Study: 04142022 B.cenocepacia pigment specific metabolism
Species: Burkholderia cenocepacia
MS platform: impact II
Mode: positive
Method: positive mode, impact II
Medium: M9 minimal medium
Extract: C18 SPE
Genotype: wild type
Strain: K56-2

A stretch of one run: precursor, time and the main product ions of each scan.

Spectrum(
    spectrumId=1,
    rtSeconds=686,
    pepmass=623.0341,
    ions={331.954: 233, 393.971: 398, 413.978: 253, 415.973: 185, 455.988: 315, 475.994: 271, 477.990: 451, 540.007: 799, 558.018: 298, 623.031: 999}
)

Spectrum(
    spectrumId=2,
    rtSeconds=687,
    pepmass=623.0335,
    ions={331.954: 225, 351.960: 178, 393.971: 363, 413.977: 213, 455.988: 258, 475.994: 337, 477.990: 420, 540.006: 724, 558.017: 271, 623.031: 999}
)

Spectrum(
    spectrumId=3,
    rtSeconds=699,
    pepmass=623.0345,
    ions={331.954: 253, 393.972: 376, 413.977: 232, 415.973: 215, 455.989: 250, 475.997: 307, 477.990: 368, 540.006: 689, 558.018: 237, 623.032: 999}
)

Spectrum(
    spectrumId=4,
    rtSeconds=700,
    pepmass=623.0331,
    ions={331.954: 229, 393.971: 337, 413.977: 217, 415.973: 231, 455.988: 253, 475.994: 347, 477.990: 398, 540.007: 688, 558.019: 303, 623.031: 999}
)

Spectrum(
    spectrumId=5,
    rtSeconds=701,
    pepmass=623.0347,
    ions={289.944: 175, 331.954: 182, 393.971: 358, 413.976: 203, 455.988: 216, 475.995: 263, 477.990: 393, 540.007: 679, 558.017: 260, 623.032: 999}
)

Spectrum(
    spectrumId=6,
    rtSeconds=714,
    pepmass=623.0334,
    ions={331.955: 258, 393.971: 437, 413.978: 250, 415.973: 220, 455.988: 331, 475.994: 299, 477.990: 430, 540.007: 775, 558.018: 295, 623.031: 999}
)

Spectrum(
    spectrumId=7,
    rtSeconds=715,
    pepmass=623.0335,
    ions={331.953: 247, 393.971: 411, 413.977: 266, 415.973: 197, 455.988: 274, 475.994: 333, 477.990: 380, 540.007: 843, 558.017: 271, 623.031: 999}
)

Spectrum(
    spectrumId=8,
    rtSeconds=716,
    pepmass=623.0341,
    ions={331.954: 327, 393.971: 546, 413.977: 344, 415.973: 286, 455.987: 367, 475.995: 432, 477.990: 585, 540.006: 950, 558.017: 352, 623.031: 999}
)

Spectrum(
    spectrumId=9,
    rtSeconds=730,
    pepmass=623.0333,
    ions={331.955: 246, 351.960: 206, 393.970: 421, 413.977: 241, 455.987: 304, 475.994: 304, 477.989: 372, 540.007: 757, 558.017: 299, 623.031: 999}
)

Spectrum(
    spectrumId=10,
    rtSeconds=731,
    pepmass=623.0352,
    ions={331.954: 231, 393.972: 434, 413.978: 226, 415.974: 228, 455.989: 297, 475.995: 289, 477.991: 419, 540.006: 758, 558.018: 268, 623.031: 999}
)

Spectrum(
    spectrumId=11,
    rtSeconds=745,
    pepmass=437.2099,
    ions={195.013: 238, 204.981: 223, 217.053: 169, 261.042: 414, 279.055: 315, 279.107: 158, 297.064: 225, 298.133: 340, 307.138: 513, 437.208: 999}
)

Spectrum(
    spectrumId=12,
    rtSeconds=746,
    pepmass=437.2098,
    ions={195.013: 211, 204.981: 226, 235.065: 152, 261.043: 371, 279.054: 281, 279.106: 172, 297.065: 182, 298.133: 301, 307.137: 528, 437.207: 999}
)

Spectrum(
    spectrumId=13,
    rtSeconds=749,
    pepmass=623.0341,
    ions={331.955: 232, 393.971: 563, 413.977: 252, 415.972: 229, 455.989: 323, 475.994: 396, 477.990: 505, 540.008: 896, 558.017: 367, 623.032: 999}
)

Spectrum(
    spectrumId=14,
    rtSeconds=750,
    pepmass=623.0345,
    ions={331.954: 277, 393.971: 388, 413.978: 247, 415.972: 213, 455.988: 289, 475.993: 338, 477.990: 444, 540.008: 792, 558.017: 266, 623.031: 999}
)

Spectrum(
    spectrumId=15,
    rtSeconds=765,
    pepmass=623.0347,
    ions={331.954: 182, 393.971: 390, 413.977: 244, 415.973: 177, 455.989: 244, 475.993: 257, 477.989: 355, 540.006: 695, 558.017: 287, 623.031: 999}
)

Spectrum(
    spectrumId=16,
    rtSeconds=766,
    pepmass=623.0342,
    ions={289.943: 190, 331.954: 295, 393.972: 385, 413.978: 210, 455.988: 281, 475.995: 352, 477.989: 445, 540.006: 822, 558.017: 248, 623.031: 999}
)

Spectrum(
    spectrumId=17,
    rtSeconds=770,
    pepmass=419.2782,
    ions={119.086: 56, 301.141: 52, 419.277: 999}
)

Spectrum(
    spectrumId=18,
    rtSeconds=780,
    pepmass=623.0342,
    ions={331.954: 230, 393.970: 351, 413.977: 212, 415.974: 178, 455.988: 308, 475.995: 254, 477.990: 435, 540.006: 727, 558.017: 304, 623.032: 999}
)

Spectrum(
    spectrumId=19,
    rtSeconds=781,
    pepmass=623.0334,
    ions={331.956: 209, 393.970: 431, 413.979: 210, 415.973: 186, 455.987: 224, 475.993: 289, 477.990: 425, 540.006: 707, 558.017: 275, 623.032: 999}
)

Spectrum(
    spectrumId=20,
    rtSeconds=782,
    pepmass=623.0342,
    ions={289.945: 180, 331.953: 234, 393.972: 437, 413.979: 244, 455.989: 204, 475.995: 321, 477.990: 394, 540.008: 746, 558.018: 280, 623.032: 999}
)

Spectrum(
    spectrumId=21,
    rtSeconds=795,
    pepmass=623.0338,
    ions={331.954: 247, 393.970: 309, 413.977: 191, 415.973: 207, 455.987: 208, 475.995: 303, 477.989: 408, 540.005: 807, 558.019: 273, 623.031: 999}
)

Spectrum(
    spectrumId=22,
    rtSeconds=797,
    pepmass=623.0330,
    ions={331.953: 262, 393.970: 340, 413.976: 261, 415.972: 201, 455.987: 257, 475.993: 316, 477.990: 438, 540.005: 731, 558.019: 285, 623.030: 999}
)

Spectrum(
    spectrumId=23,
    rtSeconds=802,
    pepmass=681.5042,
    ions={81.019: 330, 150.089: 122, 164.106: 92, 165.113: 589, 180.100: 137, 194.115: 999, 210.111: 164, 306.241: 88, 352.246: 604, 353.248: 118}
)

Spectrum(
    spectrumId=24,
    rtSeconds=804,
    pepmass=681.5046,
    ions={81.019: 300, 94.027: 108, 150.089: 129, 165.113: 533, 180.099: 115, 194.115: 999, 210.111: 139, 306.241: 99, 352.245: 583, 353.248: 118}
)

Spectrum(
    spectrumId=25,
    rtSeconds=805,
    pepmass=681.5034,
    ions={81.019: 333, 150.089: 141, 165.113: 674, 180.100: 152, 194.116: 999, 195.118: 124, 210.110: 181, 306.242: 149, 352.246: 695, 353.250: 142}
)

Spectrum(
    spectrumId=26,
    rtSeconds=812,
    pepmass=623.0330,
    ions={331.955: 208, 393.972: 343, 413.976: 246, 415.971: 168, 455.988: 291, 475.994: 302, 477.990: 343, 540.007: 693, 558.017: 267, 623.032: 999}
)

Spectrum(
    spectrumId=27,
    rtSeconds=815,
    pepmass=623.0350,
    ions={331.954: 367, 393.971: 440, 413.976: 307, 415.973: 275, 455.988: 316, 475.993: 397, 477.991: 464, 540.005: 831, 558.016: 319, 623.031: 999}
)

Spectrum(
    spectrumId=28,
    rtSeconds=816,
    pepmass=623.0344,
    ions={331.954: 264, 393.971: 382, 413.978: 212, 415.974: 192, 455.988: 304, 475.995: 261, 477.990: 406, 540.007: 663, 558.016: 263, 623.032: 999}
)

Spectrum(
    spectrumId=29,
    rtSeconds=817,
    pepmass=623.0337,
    ions={331.955: 282, 393.970: 360, 413.978: 238, 415.973: 212, 455.987: 269, 475.996: 297, 477.989: 432, 540.007: 810, 558.017: 271, 623.032: 999}
)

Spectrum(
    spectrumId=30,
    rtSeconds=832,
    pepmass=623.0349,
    ions={331.954: 284, 351.959: 199, 393.971: 388, 413.978: 207, 455.987: 271, 475.995: 343, 477.991: 410, 540.008: 736, 558.018: 310, 623.032: 999}
)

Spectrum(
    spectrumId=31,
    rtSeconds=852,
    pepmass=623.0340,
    ions={331.954: 198, 351.960: 188, 393.971: 428, 413.976: 252, 455.988: 269, 475.994: 265, 477.989: 381, 540.007: 713, 558.018: 273, 623.031: 999}
)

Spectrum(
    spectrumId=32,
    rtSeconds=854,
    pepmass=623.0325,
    ions={331.953: 281, 351.959: 177, 393.970: 413, 415.973: 220, 455.989: 268, 475.995: 276, 477.990: 357, 540.007: 736, 558.017: 263, 623.032: 999}
)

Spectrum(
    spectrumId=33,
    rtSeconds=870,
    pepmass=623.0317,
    ions={291.938: 152, 331.953: 262, 393.970: 398, 413.977: 294, 455.988: 245, 475.995: 232, 477.990: 389, 540.006: 806, 558.017: 233, 623.030: 999}
)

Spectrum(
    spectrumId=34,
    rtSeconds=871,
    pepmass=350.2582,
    ions={112.028: 208, 131.002: 379, 295.193: 279, 350.256: 999}
)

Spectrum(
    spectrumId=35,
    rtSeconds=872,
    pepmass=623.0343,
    ions={331.954: 261, 393.970: 364, 413.977: 159, 415.974: 199, 455.987: 197, 475.993: 299, 477.989: 370, 540.006: 693, 558.017: 261, 623.031: 999}
)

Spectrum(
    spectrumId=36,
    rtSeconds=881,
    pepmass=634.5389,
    ions={301.140: 62, 302.146: 48, 304.262: 389, 305.263: 74, 353.266: 999, 354.270: 188}
)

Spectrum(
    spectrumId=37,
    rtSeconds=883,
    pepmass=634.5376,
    ions={301.140: 22, 304.262: 363, 305.265: 64, 353.266: 999, 354.270: 164, 355.273: 26}
)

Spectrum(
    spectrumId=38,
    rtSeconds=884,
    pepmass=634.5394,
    ions={302.143: 24, 304.261: 357, 305.264: 74, 353.266: 999, 354.269: 164}
)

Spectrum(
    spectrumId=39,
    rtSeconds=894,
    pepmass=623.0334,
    ions={331.952: 302, 393.971: 463, 413.978: 250, 415.973: 272, 455.989: 303, 475.996: 315, 477.992: 413, 540.007: 849, 558.016: 252, 623.032: 999}
)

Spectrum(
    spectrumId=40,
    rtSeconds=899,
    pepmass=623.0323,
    ions={331.954: 247, 351.960: 219, 393.972: 393, 413.976: 210, 455.989: 270, 475.995: 303, 477.989: 430, 540.006: 825, 558.018: 298, 623.033: 999}
)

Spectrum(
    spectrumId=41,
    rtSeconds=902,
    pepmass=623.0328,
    ions={331.953: 277, 393.970: 378, 413.976: 230, 415.972: 223, 455.988: 248, 475.993: 372, 477.989: 450, 540.007: 719, 558.016: 311, 623.031: 999}
)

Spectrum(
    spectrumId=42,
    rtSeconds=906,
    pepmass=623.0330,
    ions={331.956: 203, 393.972: 380, 413.977: 209, 415.975: 184, 455.988: 229, 475.996: 327, 477.990: 475, 540.006: 701, 558.018: 255, 623.030: 999}
)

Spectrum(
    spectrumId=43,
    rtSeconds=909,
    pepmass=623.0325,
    ions={331.954: 303, 393.971: 375, 413.977: 246, 415.972: 251, 455.987: 324, 475.996: 344, 477.990: 460, 540.007: 858, 558.017: 288, 623.032: 999}
)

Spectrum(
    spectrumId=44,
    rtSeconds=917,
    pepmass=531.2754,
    ions={119.085: 999, 120.089: 102, 133.065: 118, 135.080: 36, 531.272: 55}
)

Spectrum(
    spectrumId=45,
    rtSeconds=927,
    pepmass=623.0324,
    ions={331.954: 305, 393.970: 456, 413.976: 242, 415.972: 159, 455.987: 260, 475.992: 321, 477.990: 442, 540.006: 838, 558.017: 279, 623.030: 999}
)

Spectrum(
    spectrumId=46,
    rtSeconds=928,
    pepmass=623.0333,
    ions={289.942: 162, 331.954: 200, 393.970: 348, 413.977: 195, 415.972: 188, 475.995: 235, 477.990: 414, 540.006: 640, 558.017: 260, 623.031: 999}
)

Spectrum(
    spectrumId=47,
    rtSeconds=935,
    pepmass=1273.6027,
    ions={581.243: 119, 582.246: 41, 637.305: 999, 638.308: 334, 639.313: 68, 1273.602: 613}
)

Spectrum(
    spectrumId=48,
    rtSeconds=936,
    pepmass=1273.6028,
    ions={581.242: 143, 582.247: 40, 637.304: 999, 638.308: 349, 639.312: 71, 1273.603: 598}
)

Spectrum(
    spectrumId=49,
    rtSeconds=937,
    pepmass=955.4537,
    ions={581.242: 228, 582.245: 74, 637.305: 999, 638.307: 370, 639.308: 53}
)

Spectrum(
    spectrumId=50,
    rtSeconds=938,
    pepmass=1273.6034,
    ions={581.242: 129, 582.245: 40, 637.304: 999, 638.307: 336, 639.311: 57, 1273.601: 616}
)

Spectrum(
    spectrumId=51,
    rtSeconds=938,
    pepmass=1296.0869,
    ions={637.307: 63, 659.286: 999, 660.289: 356, 661.291: 76, 977.434: 233, 977.936: 248, 978.438: 131, 978.938: 52, 1293.598: 50, 1296.084: 400}
)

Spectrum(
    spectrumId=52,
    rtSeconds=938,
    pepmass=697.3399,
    ions={147.116: 80, 337.023: 241, 393.086: 310, 525.181: 198, 581.242: 403, 582.245: 108, 637.305: 999, 638.307: 376, 639.313: 84, 659.285: 250}
)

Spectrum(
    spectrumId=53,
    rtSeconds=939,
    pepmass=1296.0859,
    ions={637.304: 64, 659.287: 999, 660.290: 365, 661.294: 64, 977.433: 229, 977.935: 248, 978.437: 151, 978.939: 74, 1293.599: 40, 1296.084: 471}
)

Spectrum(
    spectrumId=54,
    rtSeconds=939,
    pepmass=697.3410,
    ions={147.117: 99, 337.025: 240, 393.087: 328, 525.181: 213, 581.243: 405, 582.246: 113, 637.303: 999, 638.309: 339, 659.286: 343, 660.291: 75}
)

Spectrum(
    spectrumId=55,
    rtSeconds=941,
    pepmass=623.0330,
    ions={331.953: 250, 393.969: 413, 413.977: 239, 415.972: 251, 455.987: 304, 475.994: 275, 477.990: 381, 540.006: 746, 558.018: 341, 623.031: 999}
)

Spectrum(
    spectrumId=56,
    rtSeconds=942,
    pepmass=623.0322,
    ions={331.952: 211, 393.970: 396, 413.977: 251, 415.973: 213, 455.987: 294, 475.993: 335, 477.990: 403, 540.007: 737, 558.016: 275, 623.032: 999}
)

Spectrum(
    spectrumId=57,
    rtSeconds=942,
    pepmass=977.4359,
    ions={637.303: 71, 659.286: 999, 660.290: 328, 661.295: 75, 977.434: 681}
)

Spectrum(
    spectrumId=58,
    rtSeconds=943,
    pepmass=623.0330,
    ions={331.952: 230, 393.972: 408, 413.976: 266, 415.973: 210, 455.988: 259, 475.994: 358, 477.989: 420, 540.005: 794, 558.018: 323, 623.031: 999}
)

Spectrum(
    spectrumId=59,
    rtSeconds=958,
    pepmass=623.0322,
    ions={331.954: 259, 393.970: 443, 413.978: 269, 415.973: 243, 455.988: 264, 475.993: 282, 477.989: 391, 540.006: 879, 558.017: 294, 623.032: 999}
)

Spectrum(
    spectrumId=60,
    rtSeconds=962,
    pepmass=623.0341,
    ions={331.954: 192, 393.970: 328, 413.978: 215, 415.973: 163, 455.988: 214, 475.993: 231, 477.990: 345, 540.006: 778, 558.016: 229, 623.031: 999}
)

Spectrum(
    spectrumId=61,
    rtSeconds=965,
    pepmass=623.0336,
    ions={331.954: 238, 393.971: 380, 413.976: 238, 415.975: 208, 455.988: 230, 475.994: 264, 477.990: 410, 540.007: 753, 558.018: 300, 623.032: 999}
)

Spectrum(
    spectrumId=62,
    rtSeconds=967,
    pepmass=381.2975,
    ions={381.297: 999}
)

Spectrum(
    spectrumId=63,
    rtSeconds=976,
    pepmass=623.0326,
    ions={331.953: 305, 393.970: 488, 413.977: 287, 415.971: 215, 455.987: 306, 475.994: 351, 477.990: 480, 540.007: 787, 558.018: 272, 623.032: 999}
)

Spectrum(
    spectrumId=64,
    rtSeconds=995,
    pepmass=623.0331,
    ions={331.953: 258, 393.971: 397, 413.977: 315, 415.974: 233, 455.989: 254, 475.994: 361, 477.989: 544, 540.006: 848, 558.019: 308, 623.030: 999}
)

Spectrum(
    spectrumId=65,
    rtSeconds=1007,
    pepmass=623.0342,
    ions={331.954: 302, 351.960: 205, 393.970: 343, 413.978: 218, 455.988: 295, 475.993: 326, 477.992: 472, 540.006: 795, 558.017: 258, 623.031: 999}
)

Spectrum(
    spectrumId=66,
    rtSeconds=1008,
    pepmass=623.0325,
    ions={331.953: 204, 393.971: 470, 413.976: 235, 415.970: 219, 455.989: 225, 475.993: 317, 477.989: 419, 540.006: 744, 558.018: 243, 623.031: 999}
)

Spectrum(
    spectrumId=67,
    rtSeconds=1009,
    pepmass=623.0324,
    ions={331.953: 336, 393.973: 422, 413.977: 271, 415.973: 202, 455.987: 269, 475.994: 333, 477.990: 373, 540.005: 884, 558.018: 298, 623.031: 999}
)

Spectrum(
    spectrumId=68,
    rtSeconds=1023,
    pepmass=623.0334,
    ions={331.954: 323, 393.971: 542, 413.978: 338, 415.973: 287, 455.989: 346, 475.994: 400, 477.990: 587, 540.008: 999, 558.017: 343, 623.032: 997}
)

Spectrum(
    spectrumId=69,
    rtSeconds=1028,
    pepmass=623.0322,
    ions={331.954: 321, 351.960: 212, 393.970: 402, 413.977: 244, 455.989: 263, 475.994: 281, 477.989: 392, 540.005: 712, 558.017: 361, 623.031: 999}
)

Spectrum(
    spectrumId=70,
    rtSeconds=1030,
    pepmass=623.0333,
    ions={331.954: 222, 351.962: 186, 393.971: 385, 413.976: 227, 455.986: 300, 475.994: 279, 477.990: 449, 540.005: 758, 558.016: 282, 623.032: 999}
)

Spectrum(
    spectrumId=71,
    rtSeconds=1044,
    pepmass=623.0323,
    ions={289.943: 175, 331.954: 193, 393.971: 391, 413.975: 209, 455.988: 300, 475.995: 285, 477.990: 362, 540.006: 750, 558.015: 284, 623.031: 999}
)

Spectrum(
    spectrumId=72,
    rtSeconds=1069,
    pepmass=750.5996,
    ions={189.017: 44, 301.142: 165, 413.266: 999, 414.268: 249}
)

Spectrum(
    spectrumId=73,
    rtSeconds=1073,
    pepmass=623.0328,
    ions={331.955: 250, 393.970: 387, 413.979: 260, 415.972: 250, 455.988: 300, 475.994: 306, 477.988: 294, 540.006: 758, 558.017: 263, 623.031: 999}
)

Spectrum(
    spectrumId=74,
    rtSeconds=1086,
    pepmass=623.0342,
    ions={289.944: 177, 331.955: 203, 393.971: 332, 413.978: 240, 455.987: 282, 475.994: 288, 477.991: 339, 540.006: 652, 558.017: 267, 623.032: 999}
)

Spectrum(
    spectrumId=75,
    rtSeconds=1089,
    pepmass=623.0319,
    ions={331.954: 295, 393.969: 367, 413.976: 174, 415.970: 264, 455.990: 261, 475.996: 244, 477.989: 360, 540.007: 785, 558.017: 287, 623.032: 999}
)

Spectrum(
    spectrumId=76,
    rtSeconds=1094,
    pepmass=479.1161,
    ions={179.064: 205, 195.095: 239, 275.027: 182, 277.043: 278, 287.039: 279, 293.039: 681, 295.036: 226, 303.034: 999, 305.032: 254, 479.115: 897}
)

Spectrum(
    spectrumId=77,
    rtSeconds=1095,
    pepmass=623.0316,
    ions={289.943: 264, 331.955: 318, 393.971: 423, 413.978: 273, 455.990: 296, 475.994: 300, 477.990: 437, 540.008: 837, 558.018: 323, 623.032: 999}
)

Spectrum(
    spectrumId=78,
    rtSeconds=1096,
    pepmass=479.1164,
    ions={179.064: 188, 195.095: 201, 275.027: 174, 277.043: 280, 287.038: 300, 293.038: 624, 295.036: 209, 303.033: 999, 305.031: 310, 479.115: 822}
)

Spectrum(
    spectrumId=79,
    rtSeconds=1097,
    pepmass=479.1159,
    ions={179.064: 199, 195.095: 227, 275.028: 166, 277.042: 305, 287.039: 323, 293.038: 648, 295.037: 223, 303.034: 999, 305.032: 303, 479.115: 869}
)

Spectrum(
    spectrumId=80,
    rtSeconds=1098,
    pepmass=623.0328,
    ions={289.944: 153, 331.954: 236, 393.972: 359, 413.975: 280, 455.991: 202, 475.994: 268, 477.989: 315, 540.007: 728, 558.017: 299, 623.031: 999}
)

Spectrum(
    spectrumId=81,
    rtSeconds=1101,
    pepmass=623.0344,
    ions={331.952: 242, 393.971: 377, 413.977: 220, 415.973: 228, 455.988: 216, 475.994: 245, 477.991: 442, 540.006: 791, 558.018: 326, 623.032: 999}
)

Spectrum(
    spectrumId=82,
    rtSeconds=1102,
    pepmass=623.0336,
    ions={331.955: 295, 393.969: 494, 413.977: 260, 415.973: 213, 455.987: 304, 475.993: 388, 477.990: 489, 540.007: 814, 558.016: 261, 623.031: 999}
)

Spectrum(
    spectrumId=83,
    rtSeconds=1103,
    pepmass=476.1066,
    ions={116.053: 667, 117.056: 90, 118.049: 96, 172.116: 999, 173.118: 275, 174.112: 210, 293.039: 71, 303.035: 76, 474.106: 458, 476.103: 126}
)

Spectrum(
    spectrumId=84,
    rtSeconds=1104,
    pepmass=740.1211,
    ions={116.053: 525, 128.143: 101, 172.116: 999, 173.118: 97, 471.105: 708, 472.107: 149, 473.103: 428, 474.105: 87, 738.124: 66, 740.117: 131}
)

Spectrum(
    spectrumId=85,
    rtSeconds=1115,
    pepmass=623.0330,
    ions={331.954: 206, 351.961: 185, 393.970: 368, 413.977: 266, 455.987: 280, 475.995: 249, 477.990: 456, 540.006: 797, 558.018: 259, 623.031: 999}
)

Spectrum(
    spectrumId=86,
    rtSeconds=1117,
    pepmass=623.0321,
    ions={331.953: 232, 351.959: 165, 393.970: 366, 413.978: 243, 455.989: 157, 475.993: 294, 477.990: 365, 540.007: 722, 558.019: 243, 623.031: 999}
)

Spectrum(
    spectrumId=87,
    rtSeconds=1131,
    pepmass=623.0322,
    ions={331.955: 246, 393.971: 353, 413.976: 235, 415.972: 207, 455.988: 243, 475.992: 236, 477.990: 359, 540.006: 792, 558.019: 245, 623.031: 999}
)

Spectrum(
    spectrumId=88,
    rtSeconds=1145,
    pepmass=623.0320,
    ions={331.955: 287, 393.971: 433, 413.977: 266, 415.973: 231, 455.987: 269, 475.994: 308, 477.990: 441, 540.007: 822, 558.016: 346, 623.032: 999}
)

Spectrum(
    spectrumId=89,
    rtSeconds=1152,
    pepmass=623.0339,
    ions={289.944: 168, 331.954: 268, 393.971: 385, 413.978: 234, 455.987: 225, 475.994: 228, 477.990: 388, 540.006: 701, 558.019: 204, 623.032: 999}
)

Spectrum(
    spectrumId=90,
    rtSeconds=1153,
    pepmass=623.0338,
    ions={331.954: 176, 393.971: 314, 413.978: 190, 415.974: 167, 455.987: 267, 475.994: 193, 477.991: 358, 540.008: 734, 558.016: 242, 623.032: 999}
)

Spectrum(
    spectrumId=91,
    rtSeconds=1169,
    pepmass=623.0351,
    ions={331.955: 202, 393.972: 362, 413.977: 218, 415.974: 192, 455.988: 255, 475.994: 311, 477.990: 409, 540.007: 707, 558.018: 231, 623.030: 999}
)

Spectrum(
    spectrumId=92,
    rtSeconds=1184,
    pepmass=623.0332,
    ions={289.943: 258, 331.952: 292, 351.960: 237, 393.972: 333, 415.972: 236, 455.987: 300, 475.993: 346, 477.990: 498, 540.006: 740, 623.031: 999}
)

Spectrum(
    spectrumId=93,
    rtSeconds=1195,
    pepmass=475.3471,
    ions={136.955: 163, 150.970: 237, 166.964: 122, 193.017: 999, 194.017: 138, 209.012: 114, 211.028: 137, 249.080: 378, 267.090: 176, 475.344: 592}
)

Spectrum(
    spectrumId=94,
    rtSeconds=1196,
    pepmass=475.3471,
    ions={136.956: 121, 150.970: 278, 166.965: 140, 193.017: 999, 194.018: 191, 209.012: 165, 211.027: 113, 249.080: 421, 267.089: 132, 475.345: 593}
)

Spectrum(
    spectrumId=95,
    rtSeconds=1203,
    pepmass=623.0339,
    ions={331.954: 241, 351.961: 240, 393.971: 467, 413.977: 245, 455.988: 268, 475.995: 303, 477.992: 494, 540.006: 786, 558.019: 314, 623.031: 999}
)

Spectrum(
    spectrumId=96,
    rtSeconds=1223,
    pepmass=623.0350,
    ions={125.992: 157, 289.944: 156, 331.953: 183, 393.971: 239, 413.979: 214, 455.988: 236, 475.994: 234, 477.989: 292, 540.006: 568, 623.031: 999}
)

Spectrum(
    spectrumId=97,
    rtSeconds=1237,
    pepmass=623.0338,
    ions={331.955: 345, 393.972: 329, 413.976: 276, 415.974: 208, 455.986: 392, 475.997: 385, 477.989: 425, 540.007: 883, 558.017: 374, 623.031: 999}
)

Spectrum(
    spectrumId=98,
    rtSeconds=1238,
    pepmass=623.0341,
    ions={125.991: 209, 331.953: 227, 393.970: 368, 415.973: 219, 455.988: 230, 475.993: 324, 477.988: 292, 540.005: 728, 558.018: 246, 623.031: 999}
)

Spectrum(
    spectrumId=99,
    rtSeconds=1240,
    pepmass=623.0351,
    ions={331.955: 223, 393.971: 416, 413.978: 244, 415.973: 202, 455.987: 230, 475.994: 330, 477.990: 347, 540.007: 806, 558.018: 307, 623.032: 999}
)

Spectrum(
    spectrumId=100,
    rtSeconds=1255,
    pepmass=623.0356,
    ions={331.955: 268, 393.973: 451, 413.975: 198, 415.973: 201, 455.987: 280, 475.994: 247, 477.989: 387, 540.007: 825, 558.019: 286, 623.031: 999}
)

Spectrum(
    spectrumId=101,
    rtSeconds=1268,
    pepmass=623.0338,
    ions={331.955: 283, 393.972: 380, 413.978: 269, 455.992: 292, 475.991: 284, 477.990: 329, 540.007: 936, 558.014: 250, 623.032: 999}
)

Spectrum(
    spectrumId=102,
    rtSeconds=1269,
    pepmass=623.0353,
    ions={125.991: 125, 331.953: 248, 393.971: 404, 413.977: 236, 455.989: 292, 475.993: 261, 477.991: 352, 540.007: 790, 623.030: 999}
)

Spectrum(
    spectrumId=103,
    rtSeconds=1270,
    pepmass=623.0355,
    ions={289.944: 176, 331.953: 226, 393.972: 389, 413.978: 212, 455.988: 169, 475.996: 260, 477.990: 258, 540.005: 721, 558.019: 278, 623.032: 999}
)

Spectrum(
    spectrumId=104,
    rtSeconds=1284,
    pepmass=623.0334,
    ions={331.955: 345, 393.971: 387, 415.972: 260, 455.990: 266, 475.994: 293, 477.988: 508, 540.008: 796, 558.020: 327, 623.031: 999}
)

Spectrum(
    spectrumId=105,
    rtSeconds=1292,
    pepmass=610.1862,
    ions={73.047: 999, 147.066: 531, 149.045: 356, 221.084: 652, 267.000: 555, 281.051: 457, 285.011: 351, 299.063: 258, 355.070: 891, 610.183: 674}
)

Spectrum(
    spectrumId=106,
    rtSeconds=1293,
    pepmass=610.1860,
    ions={73.047: 999, 147.066: 546, 149.045: 313, 221.084: 679, 266.999: 616, 281.051: 474, 285.010: 340, 299.061: 290, 355.070: 893, 610.182: 620}
)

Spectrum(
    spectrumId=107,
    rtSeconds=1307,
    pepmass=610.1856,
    ions={73.047: 999, 147.066: 474, 149.046: 364, 221.085: 558, 266.999: 498, 281.052: 418, 285.011: 369, 299.062: 275, 355.069: 856, 610.184: 583}
)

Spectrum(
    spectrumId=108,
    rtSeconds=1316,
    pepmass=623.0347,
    ions={331.954: 245, 351.960: 271, 393.970: 554, 413.977: 279, 455.985: 255, 475.993: 329, 477.989: 489, 540.006: 980, 558.016: 304, 623.031: 999}
)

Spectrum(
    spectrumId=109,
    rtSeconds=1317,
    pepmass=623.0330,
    ions={331.954: 251, 393.972: 431, 413.977: 230, 415.974: 241, 455.987: 244, 475.994: 298, 477.991: 482, 540.007: 732, 558.017: 207, 623.031: 999}
)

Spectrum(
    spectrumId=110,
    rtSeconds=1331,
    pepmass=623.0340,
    ions={331.954: 160, 393.971: 369, 413.977: 203, 415.972: 215, 455.987: 246, 475.992: 238, 477.990: 443, 540.006: 738, 558.016: 244, 623.031: 999}
)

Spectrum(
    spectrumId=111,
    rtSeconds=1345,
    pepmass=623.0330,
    ions={289.942: 216, 331.954: 291, 393.972: 322, 413.978: 210, 455.989: 291, 475.994: 261, 477.991: 359, 540.006: 716, 558.018: 284, 623.031: 999}
)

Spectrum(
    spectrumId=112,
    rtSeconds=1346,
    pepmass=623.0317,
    ions={331.955: 192, 351.962: 183, 393.973: 474, 413.976: 194, 455.989: 264, 475.994: 366, 477.990: 379, 540.007: 806, 558.016: 396, 623.032: 999}
)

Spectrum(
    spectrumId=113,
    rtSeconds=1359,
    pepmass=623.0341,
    ions={331.954: 230, 393.971: 373, 413.976: 216, 415.974: 212, 455.987: 278, 475.995: 324, 477.991: 435, 540.006: 831, 558.017: 385, 623.032: 999}
)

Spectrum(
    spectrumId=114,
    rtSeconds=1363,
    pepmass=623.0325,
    ions={289.944: 164, 331.954: 192, 393.972: 367, 413.977: 255, 455.990: 244, 475.996: 193, 477.991: 324, 540.006: 732, 558.018: 357, 623.031: 999}
)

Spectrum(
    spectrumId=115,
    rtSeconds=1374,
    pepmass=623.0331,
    ions={331.955: 186, 393.970: 327, 413.977: 232, 415.973: 188, 455.988: 269, 475.994: 277, 477.990: 423, 540.006: 740, 558.017: 250, 623.031: 999}
)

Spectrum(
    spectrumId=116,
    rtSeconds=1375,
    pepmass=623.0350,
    ions={331.953: 259, 393.969: 411, 413.976: 212, 415.974: 227, 455.988: 276, 475.992: 272, 477.990: 467, 540.007: 769, 558.018: 273, 623.031: 999}
)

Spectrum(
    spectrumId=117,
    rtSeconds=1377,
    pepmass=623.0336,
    ions={331.954: 264, 351.960: 185, 393.971: 362, 413.977: 259, 455.987: 276, 475.994: 279, 477.989: 470, 540.006: 676, 558.015: 265, 623.031: 999}
)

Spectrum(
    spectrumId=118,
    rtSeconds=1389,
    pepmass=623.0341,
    ions={331.953: 234, 393.971: 403, 413.976: 269, 415.973: 206, 455.989: 195, 475.994: 327, 477.990: 412, 540.006: 793, 558.017: 271, 623.031: 999}
)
